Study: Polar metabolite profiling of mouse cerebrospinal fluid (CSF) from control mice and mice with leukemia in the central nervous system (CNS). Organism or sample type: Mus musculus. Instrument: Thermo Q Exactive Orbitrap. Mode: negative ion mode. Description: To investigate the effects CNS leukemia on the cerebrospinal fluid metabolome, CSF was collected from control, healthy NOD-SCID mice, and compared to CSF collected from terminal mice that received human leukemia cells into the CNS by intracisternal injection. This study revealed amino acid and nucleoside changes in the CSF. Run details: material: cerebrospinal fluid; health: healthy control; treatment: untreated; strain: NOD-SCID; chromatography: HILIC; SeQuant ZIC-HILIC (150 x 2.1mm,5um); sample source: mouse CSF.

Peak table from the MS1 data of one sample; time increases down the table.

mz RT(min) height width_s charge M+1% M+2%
825.230 17.24 9.9e5 30 - - -
898.210 17.24 9.8e5 24 2 68 -
548.829 17.24 8.6e5 32 - - -
294.890 17.24 7.8e5 37 - - -
103.413 17.24 5.4e5 25 - - -
767.749 17.24 5.2e5 17 - - -
944.025 17.24 5.1e5 8 - - -
376.908 17.24 4.7e5 24 - - -
384.876 17.24 4.3e5 6 - - -
686.281 17.25 1.2e6 24 - - -
277.925 17.25 9.2e5 31 - - -
294.921 17.25 7.3e5 39 - - -
484.851 17.26 3.8e6 33 - - -
295.907 17.26 3.5e6 38 - - -
897.708 17.26 3.5e6 24 1 19 -
758.758 17.26 3.1e6 29 - - -
348.888 17.26 2.0e6 33 - - -
129.019 17.26 2.0e6 27 - - -
789.408 17.26 1.1e6 19 - - -
99.009 17.26 1.1e6 10 - - -
334.876 17.26 9.7e5 38 - - -
91.639 17.26 8.9e5 29 - - -
498.820 17.26 7.2e5 21 - - -
204.971 17.26 6.6e5 36 - - -
931.195 17.26 6.2e5 17 - - -
91.638 17.26 6.1e5 32 - - -
79.865 17.26 5.0e5 19 - - -
646.792 17.26 4.1e5 27 - - -
579.812 17.28 4.5e6 29 - - -
362.892 17.28 2.4e6 35 - - -
654.791 17.28 1.8e6 25 - - -
400.896 17.28 8.1e5 33 - - -
791.744 17.29 4.7e6 27 - - -
401.370 17.29 4.1e6 31 - - -
970.688 17.29 1.6e6 27 - - -
692.786 17.29 1.4e6 24 - - -
165.973 17.29 1.1e6 27 - - -
400.841 17.29 1.0e6 35 - - -
161.976 17.29 1.0e6 21 - - -
860.052 17.29 9.1e5 25 - - -
917.704 17.29 4.9e5 10 - - -
454.853 17.29 4.2e5 5 - - -
271.938 17.31 1.2e6 21 - - -
387.879 17.31 5.8e5 25 - - -
480.854 17.31 4.6e6 32 1 7 4
368.384 17.31 3.6e6 33 - - -
547.828 17.31 1.6e6 32 - - -
719.768 17.31 1.4e6 29 - - -
873.384 17.31 1.0e6 22 - - -
932.699 17.31 8.9e5 32 - - -
772.750 17.31 8.7e5 27 - - -
878.715 17.31 7.8e5 25 - - -
813.738 17.31 7.8e5 27 - - -
895.373 17.31 7.7e5 21 - - -
508.850 17.31 5.9e5 14 - - -
183.984 17.31 5.8e5 29 - - -
586.819 17.31 4.8e5 31 - - -
655.292 17.31 4.6e5 19 - - -
270.943 17.31 4.5e5 29 - - -
139.001 17.31 3.8e5 11 - - -
613.803 17.33 2.7e6 30 - - -
574.821 17.33 5.6e5 29 - - -
348.388 17.34 4.3e6 29 - - -
272.922 17.34 4.1e6 40 - - -
453.851 17.34 3.8e6 29 - - -
402.873 17.34 2.4e6 35 - - -
164.964 17.34 2.0e6 44 - - -
296.908 17.34 1.7e6 37 1 17 -
468.856 17.34 1.6e6 29 - - -
666.283 17.34 1.5e6 24 - - -
294.897 17.34 1.4e6 6 - - -
162.967 17.34 1.3e6 22 - - -
739.262 17.34 1.2e6 24 - - -
311.930 17.34 1.2e6 16 - - -
826.734 17.34 1.2e6 27 - - -
205.966 17.34 1.2e6 24 - - -
686.781 17.34 9.6e5 26 - - -
134.973 17.34 9.1e5 48 - - -
601.807 17.34 8.0e5 8 - - -
156.955 17.34 7.1e5 27 - - -
580.814 17.34 6.6e5 21 - - -
377.903 17.34 6.3e5 16 - - -
416.900 17.34 5.9e5 21 - - -
417.895 17.34 5.6e5 12 - - -
825.063 17.34 5.0e5 10 - - -
245.959 17.34 4.7e5 12 - - -
257.982 17.37 4.4e6 4 - - -
844.727 17.37 3.9e6 27 1 19 -
864.723 17.37 2.9e6 27 - - -
296.920 17.37 2.7e6 38 - - -
124.002 17.37 2.5e6 27 - - -
402.885 17.37 2.0e6 30 - - -
306.985 17.37 1.4e6 3 - - -
633.297 17.37 1.3e6 27 2 65 -
150.963 17.37 1.2e6 51 - - -
219.969 17.37 1.2e6 14 - - -
378.887 17.37 9.3e5 22 - - -
696.778 17.37 8.7e5 19 - - -
230.948 17.37 8.6e5 16 - - -
190.944 17.37 8.5e5 46 - - -
396.961 17.37 8.1e5 3 - - -
82.975 17.37 7.3e5 6 - - -
228.941 17.37 6.2e5 10 - - -
909.715 17.37 5.3e5 21 - - -
168.973 17.37 5.0e5 30 - - -
527.330 17.37 4.7e5 12 - - -
228.947 17.37 4.5e5 27 - - -
259.961 17.37 4.2e5 6 - - -
526.829 17.39 2.4e6 30 - - -
666.784 17.39 1.1e6 22 - - -
270.929 17.39 1.1e6 33 - - -
120.067 17.39 4.8e6 19 - - -
96.988 17.39 4.4e6 19 - - -
931.697 17.39 1.9e6 27 - - -
802.745 17.39 1.6e6 29 - - -
442.865 17.39 1.6e6 35 - - -
295.405 17.39 1.3e6 29 - - -
400.847 17.39 1.1e6 29 - - -
760.758 17.39 1.1e6 24 - - -
754.087 17.39 1.0e6 24 - - -
707.774 17.39 9.4e5 25 - - -
590.816 17.39 9.4e5 22 - - -
767.418 17.39 8.4e5 19 - - -
845.229 17.39 8.3e5 29 2 89 -
749.766 17.39 7.5e5 24 - - -
855.731 17.39 6.1e5 14 - - -
951.193 17.39 5.5e5 8 - - -
229.935 17.42 3.9e6 44 - - -
336.901 17.42 2.6e6 37 - - -
257.982 17.42 2.1e6 3 - - -
189.943 17.42 2.0e6 41 - - -
228.920 17.42 1.4e6 40 - - -
162.953 17.42 1.3e6 19 - - -
866.723 17.42 9.2e5 25 - - -
580.314 17.42 8.3e5 22 - - -
294.887 17.42 7.6e5 34 - - -
792.746 17.42 7.4e5 24 - - -
732.095 17.42 7.4e5 24 - - -
310.935 17.42 5.4e5 21 - - -
100.987 17.42 5.0e5 21 - - -
268.910 17.42 5.0e5 34 - - -
720.770 17.42 4.7e5 21 - - -
225.969 17.42 4.2e5 15 - - -
163.964 17.45 2.0e6 44 - - -
772.250 17.45 1.1e6 25 - - -
162.967 17.45 1.0e6 17 - - -
100.002 17.45 9.5e5 35 - - -
127.004 17.45 4.2e5 11 - - -
334.913 17.45 4.1e5 30 - - -
84.991 17.47 8.5e5 40 - - -
82.975 17.47 7.0e5 11 - - -
207.970 17.47 6.8e5 24 - - -
124.972 17.47 6.2e5 40 - - -
354.893 17.47 4.5e5 18 - - -
958.679 17.47 4.1e5 13 - - -
372.958 17.49 4.4e6 3 - - -
350.976 17.49 3.1e6 3 - - -
412.950 17.49 1.6e6 5 - - -
303.975 17.49 7.1e5 3 - - -
693.766 17.50 1.5e6 15 - - -
852.715 17.50 8.5e5 16 - - -
188.930 17.50 4.8e5 6 - - -
694.268 17.50 4.5e5 13 - - -
567.803 17.53 1.6e6 14 - - -
746.747 17.53 1.2e6 14 - - -
726.751 17.53 1.1e6 17 - - -
123.056 17.53 9.5e5 152 - - -
587.799 17.53 8.7e5 13 - - -
799.731 17.53 8.3e5 17 - - -
227.022 17.53 4.6e5 55 - - -
237.932 17.53 3.8e5 14 - - -
662.777 17.55 4.2e5 11 - - -
640.782 17.55 1.4e6 14 1 20 -
167.961 17.55 8.5e5 49 - - -
188.956 17.55 5.2e5 51 - - -
905.695 17.55 5.0e5 16 - - -
774.731 17.55 4.5e5 16 - - -
673.770 17.57 1.5e6 16 1 24 -
280.948 17.57 5.1e5 6 - - -
375.870 17.58 4.3e6 17 - - -
946.670 17.58 1.6e6 19 - - -
779.734 17.58 1.1e6 13 - - -
260.952 17.58 1.0e6 21 - - -
461.838 17.58 9.2e5 16 1 11 -
832.716 17.58 8.9e5 13 - - -
885.698 17.58 7.3e5 16 - - -
156.955 17.58 5.9e5 10 - - -
302.891 17.58 5.3e5 14 - - -
376.371 17.58 4.3e5 13 - - -
496.828 17.58 4.0e5 13 - - -
534.815 17.60 3.9e5 14 - - -
734.738 17.61 1.9e6 17 1 14 -
620.786 17.61 1.7e6 14 1 21 -
938.680 17.61 5.1e5 6 - - -
575.790 17.61 4.5e5 16 - - -
840.705 17.63 3.0e6 17 1 14 15
138.942 17.63 2.5e6 11 - - -
342.884 17.63 1.1e6 17 - - -
162.967 17.63 9.0e5 13 - - -
417.846 17.63 7.4e5 19 - - -
